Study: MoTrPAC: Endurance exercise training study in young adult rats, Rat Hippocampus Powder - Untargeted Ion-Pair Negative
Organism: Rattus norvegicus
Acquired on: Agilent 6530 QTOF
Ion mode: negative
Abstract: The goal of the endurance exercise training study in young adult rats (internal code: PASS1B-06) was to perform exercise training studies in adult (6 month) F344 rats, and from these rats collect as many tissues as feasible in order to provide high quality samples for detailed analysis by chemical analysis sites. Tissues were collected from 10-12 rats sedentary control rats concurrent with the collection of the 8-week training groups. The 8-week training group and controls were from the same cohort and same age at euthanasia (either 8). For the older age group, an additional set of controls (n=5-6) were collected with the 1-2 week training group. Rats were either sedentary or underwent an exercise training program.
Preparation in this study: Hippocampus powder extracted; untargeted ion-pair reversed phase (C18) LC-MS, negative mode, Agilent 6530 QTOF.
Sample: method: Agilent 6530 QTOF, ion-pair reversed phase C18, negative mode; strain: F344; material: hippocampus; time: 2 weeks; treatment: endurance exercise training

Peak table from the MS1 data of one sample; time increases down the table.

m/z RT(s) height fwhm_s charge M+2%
808.598 727 1.5e3 18 1 27
1141.342 728 2.8e3 6 1 35
1166.696 728 1.7e3 29 - -
1163.325 728 1.6e3 7 1 44
836.149 729 2.5e3 6 1 -
59.015 730 4.1e3 21 - -
826.786 730 2.0e3 34 - -
469.029 731 2.3e3 11 - -
472.004 731 2.2e3 7 - -
112.986 731 1.8e3 18 - -
390.001 731 1.7e3 11 - -
551.031 731 1.7e3 7 - -
513.993 731 1.6e3 6 - -
554.008 731 1.6e3 7 - -
63.993 731 1.4e3 7 - -
636.009 731 1.4e3 8 - -
633.034 731 1.4e3 10 - -
387.026 732 2.4e3 8 - -
1033.987 733 5.3e3 4 - -
957.971 733 2.7e3 6 - -
1062.019 733 2.5e3 5 - -
940.000 733 1.8e3 5 - -
1051.947 733 1.5e3 8 - -
966.002 733 1.4e3 3 - -
131.945 734 1.5e3 8 - -
389.241 734 1.4e3 9 - -
505.003 735 2.6e3 23 - -
547.991 735 1.8e3 14 - -
629.994 735 1.5e3 12 - -
219.978 735 1.4e3 16 - -
498.985 735 1.4e3 13 - -
383.984 735 1.4e3 16 - -
592.954 735 1.4e3 16 - -
425.972 735 1.3e3 18 - -
463.013 736 4.0e3 18 - -
465.988 736 3.5e3 14 - -
545.016 736 3.2e3 15 - -
587.006 736 2.3e3 17 1 -
374.992 736 1.8e3 6 - -
671.981 736 1.4e3 19 - -
668.941 736 1.3e3 8 - -
583.962 736 1.3e3 11 - -
218.986 736 1.2e3 7 - -
217.003 737 2.5e3 13 - -
580.991 737 2.0e3 9 - -
662.991 737 1.7e3 11 - -
456.996 737 1.7e3 8 - -
225.927 738 4.1e3 19 - -
381.010 738 3.5e3 16 - -
430.328 738 2.7e3 8 1 -
299.007 738 1.8e3 7 - -
539.002 738 1.8e3 8 - -
669.007 738 1.3e3 24 - -
422.999 739 1.9e3 19 - -
276.992 739 1.6e3 17 - -
507.975 739 1.5e3 20 - -
427.354 739 1.4e3 7 - -
119.036 739 1.4e3 5 - -
705.976 739 1.3e3 7 - -
621.005 740 2.3e3 9 - -
589.979 742 1.7e3 23 - -
414.261 748 3.0e3 8 - -
294.983 754 1.9e3 5 - -
559.187 754 1.2e3 9 - -
587.017 757 1.5e3 27 - -
551.030 759 1.4e3 17 - -
559.034 759 1.3e3 13 - -
609.041 763 1.4e3 10 - -
143.992 764 1.3e3 16 - -
609.028 765 1.8e3 10 - -
635.042 765 1.4e3 8 - -
687.028 765 1.2e3 13 - -
643.021 766 1.2e3 10 - -
565.025 767 1.2e3 12 - -
613.030 768 1.4e3 28 - -
591.046 768 1.3e3 7 - -
595.028 768 1.2e3 13 - -
577.031 768 1.2e3 11 - -
657.041 769 1.3e3 14 - -
663.027 770 1.8e3 7 - -
579.037 770 1.4e3 11 - -
675.026 770 1.2e3 24 - -
474.235 771 1.9e3 5 - -
339.301 772 1.5e3 8 - -
425.338 773 1.5e3 11 - -
691.035 773 1.3e3 16 - -
519.030 773 1.3e3 18 - -
573.032 773 1.2e3 4 - -
645.027 774 1.4e3 11 - -
469.029 775 2.5e3 89 - -
511.018 775 1.9e3 33 - -
685.029 775 1.5e3 12 - -
513.999 775 1.4e3 21 - -
689.038 775 1.3e3 14 - -
721.030 776 1.5e3 17 - -
663.022 777 1.8e3 5 - -
401.337 777 1.7e3 8 - -
687.046 777 1.6e3 12 - -
751.035 777 1.5e3 16 - -
513.029 777 1.3e3 20 - -
